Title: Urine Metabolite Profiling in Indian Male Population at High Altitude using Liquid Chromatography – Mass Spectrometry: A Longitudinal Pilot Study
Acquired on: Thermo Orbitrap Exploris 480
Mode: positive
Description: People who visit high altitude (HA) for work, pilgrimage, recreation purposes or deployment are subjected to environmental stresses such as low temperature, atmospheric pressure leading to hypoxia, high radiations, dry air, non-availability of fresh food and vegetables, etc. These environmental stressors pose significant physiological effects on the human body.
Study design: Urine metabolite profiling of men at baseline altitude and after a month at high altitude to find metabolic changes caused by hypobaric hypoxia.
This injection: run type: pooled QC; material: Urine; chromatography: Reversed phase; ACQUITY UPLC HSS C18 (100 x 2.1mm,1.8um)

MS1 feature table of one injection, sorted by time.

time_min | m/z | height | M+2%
5.48 | 293.1170 | 6.3e6 | -
5.48 | 306.1373 | 5.6e6 | 15
5.48 | 255.1343 | 5.0e6 | -
5.48 | 179.1069 | 4.6e6 | -
5.48 | 261.1335 | 3.9e6 | -
5.48 | 608.3132 | 3.7e6 | -
5.48 | 283.1156 | 3.4e6 | -
5.48 | 172.0970 | 3.3e6 | -
5.48 | 438.1977 | 2.7e6 | -
5.48 | 217.1072 | 2.6e6 | -
5.48 | 279.1342 | 2.5e6 | -
5.49 | 374.1451 | 2.1e7 | -
5.49 | 284.0954 | 1.9e7 | -
5.49 | 339.1667 | 1.1e7 | -
5.49 | 163.0755 | 9.5e6 | -
5.49 | 269.1499 | 9.4e6 | -
5.49 | 199.0967 | 6.7e6 | -
5.49 | 200.1072 | 6.6e6 | -
5.49 | 260.0590 | 5.2e6 | -
5.49 | 315.1555 | 5.0e6 | -
5.49 | 304.1217 | 5.0e6 | -
5.49 | 402.1401 | 4.6e6 | -
5.49 | 385.1135 | 4.1e6 | -
5.49 | 379.1006 | 4.0e6 | -
5.49 | 339.1078 | 4.0e6 | -
5.49 | 209.0811 | 3.9e6 | -
5.49 | 220.0971 | 3.2e6 | -
5.49 | 366.1764 | 2.6e6 | -
5.49 | 265.1109 | 2.4e6 | -
5.49 | 167.0704 | 2.4e6 | -
5.51 | 402.2340 | 1.9e7 | -
5.51 | 346.2229 | 1.4e7 | -
5.51 | 326.1173 | 1.0e7 | -
5.51 | 189.1276 | 9.3e6 | -
5.51 | 418.2078 | 7.0e6 | -
5.51 | 461.2136 | 6.1e6 | -
5.51 | 149.0235 | 4.6e6 | -
5.51 | 390.1951 | 4.3e6 | -
5.51 | 327.0873 | 4.1e6 | -
5.51 | 259.1179 | 3.5e6 | -
5.51 | 550.2324 | 3.5e6 | -
5.51 | 267.1805 | 2.9e6 | -
5.51 | 307.1214 | 2.9e6 | -
5.51 | 325.1761 | 2.7e6 | -
5.51 | 407.1909 | 2.5e6 | -
5.51 | 214.1076 | 2.5e6 | -
5.51 | 410.1927 | 2.4e6 | -
5.53 | 287.1605 | 1.5e7 | 10
5.53 | 377.1461 | 1.2e7 | -
5.53 | 248.1648 | 9.4e6 | -
5.53 | 121.0285 | 8.5e6 | -
5.53 | 378.1765 | 6.5e6 | -
5.53 | 418.1715 | 5.5e6 | -
5.53 | 250.1111 | 4.3e6 | -
5.53 | 360.2022 | 4.2e6 | -
5.53 | 332.1531 | 3.3e6 | -
5.53 | 183.0653 | 3.3e6 | -
5.53 | 232.1005 | 3.1e6 | -
5.53 | 406.2078 | 2.5e6 | -
5.53 | 378.1401 | 2.4e6 | -
5.53 | 310.1286 | 2.4e6 | -
5.54 | 304.2122 | 1.6e7 | -
5.54 | 239.1393 | 1.0e7 | -
5.54 | 152.0708 | 9.2e6 | -
5.54 | 161.0963 | 6.6e6 | -
5.54 | 297.1812 | 4.5e6 | -
5.54 | 362.2001 | 4.2e6 | -
5.54 | 196.0606 | 4.0e6 | -
5.54 | 312.1809 | 3.2e6 | -
5.54 | 202.1076 | 2.6e6 | -
5.54 | 226.0899 | 2.4e6 | -
5.56 | 374.2002 | 1.8e7 | -
5.56 | 388.1245 | 1.3e7 | -
5.56 | 328.1031 | 1.2e7 | -
5.56 | 368.1556 | 8.0e6 | -
5.56 | 235.1696 | 6.6e6 | -
5.56 | 217.1589 | 6.0e6 | -
5.56 | 622.2921 | 5.9e6 | -
5.56 | 362.2178 | 5.5e6 | -
5.56 | 423.1632 | 4.5e6 | -
5.56 | 383.1706 | 4.4e6 | -
5.56 | 169.1701 | 4.3e6 | -
5.56 | 262.1289 | 4.3e6 | -
5.56 | 341.1347 | 4.1e6 | -
5.56 | 356.1895 | 3.9e6 | -
5.56 | 360.1117 | 3.8e6 | -
5.56 | 663.3129 | 3.8e6 | -
5.56 | 379.1604 | 3.5e6 | -
5.56 | 506.1695 | 3.1e6 | -
5.56 | 244.0971 | 3.0e6 | -
5.56 | 316.1581 | 2.6e6 | -
5.56 | 354.1916 | 2.5e6 | -
5.56 | 161.1327 | 2.4e6 | -
5.58 | 149.0962 | 8.3e6 | -
5.58 | 119.0492 | 8.1e6 | -
5.58 | 194.0814 | 8.0e6 | -
5.58 | 277.1185 | 5.7e6 | -
5.58 | 320.1166 | 5.4e6 | -
5.58 | 280.1547 | 5.3e6 | -
5.58 | 431.1303 | 5.2e6 | -
